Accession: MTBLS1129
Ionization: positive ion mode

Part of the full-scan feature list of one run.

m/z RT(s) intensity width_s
516.239 360 3.5e4 3
478.514 360 2.6e4 3
460.281 360 2.4e4 3
590.323 360 1.2e4 2
250.634 360 7.4e3 4
457.228 360 7.0e3 3
300.600 360 5.3e3 4
337.272 360 2.9e4 4
455.185 360 1.6e4 3
497.197 360 7.4e3 4
277.597 360 5.2e3 3
518.291 360 1.2e4 3
530.292 360 5.3e3 3
508.339 360 5.0e3 4
298.042 361 3.6e4 2
362.885 361 2.6e4 3
188.918 361 1.5e4 2
318.877 361 1.3e4 2
316.055 361 1.3e4 3
101.949 361 1.3e4 1
319.194 361 8.2e3 4
77.038 361 6.2e3 2
100.110 361 6.2e3 1
483.247 361 1.4e4 2
627.295 361 1.3e4 3
542.562 361 8.9e3 2
544.576 361 7.8e3 2
361.273 361 4.9e3 5
520.752 361 2.9e4 2
271.656 361 2.5e4 4
459.354 361 1.9e4 3
539.313 361 1.9e4 2
621.282 361 1.7e4 4
558.294 361 1.5e4 3
520.869 361 1.4e4 2
603.291 361 1.3e4 5
279.818 361 1.3e4 3
330.124 361 1.3e4 4
628.291 361 1.1e4 3
313.633 361 9.3e3 4
643.277 361 9.0e3 4
551.313 361 7.8e3 3
659.248 361 7.8e3 5
588.313 361 6.4e3 4
327.077 361 5.6e3 3
240.099 361 5.3e3 4
582.296 361 4.3e3 3
321.624 362 2.3e4 4
283.657 362 5.1e3 3
546.348 362 1.1e4 5
436.282 363 3.1e4 4
61.008 363 8.4e3 129
330.335 364 1.0e4 3
341.350 364 4.5e3 3
386.325 364 8.0e3 3
126.990 364 5.4e3 14
81.521 365 2.4e4 128
272.936 365 7.2e3 3
448.339 365 1.5e4 3
252.623 366 8.2e3 2
488.273 366 6.2e3 3
461.197 366 6.0e3 3
332.330 366 1.2e4 3
504.244 366 4.4e3 3
235.169 367 1.9e4 3
273.646 367 1.5e4 4
528.311 368 7.9e3 3
125.086 368 4.9e3 10
236.999 368 4.4e3 4
286.310 368 1.4e4 3
268.298 368 8.2e3 3
538.242 368 6.2e3 3
476.273 369 3.4e4 3
492.238 369 2.2e4 3
449.198 369 1.8e4 3
530.320 369 1.0e4 4
247.125 369 9.3e3 3
454.509 369 5.7e3 3
490.222 369 5.4e3 3
288.597 369 4.4e3 3
570.354 369 2.0e4 3
304.657 369 6.4e3 3
340.320 369 5.4e3 5
279.233 369 1.3e4 3
494.289 369 9.7e3 3
457.202 370 7.4e3 3
592.336 370 4.5e3 3
279.229 370 1.4e4 4
295.193 370 6.7e3 3
318.624 370 5.7e3 4
259.658 370 5.6e3 3
484.276 370 5.0e3 4
184.073 370 3.8e4 3
309.623 370 2.7e4 4
534.296 370 2.4e4 3
496.745 370 2.4e4 3
515.314 370 2.1e4 3
603.296 370 2.0e4 3
240.099 370 1.8e4 3
597.281 370 1.8e4 3
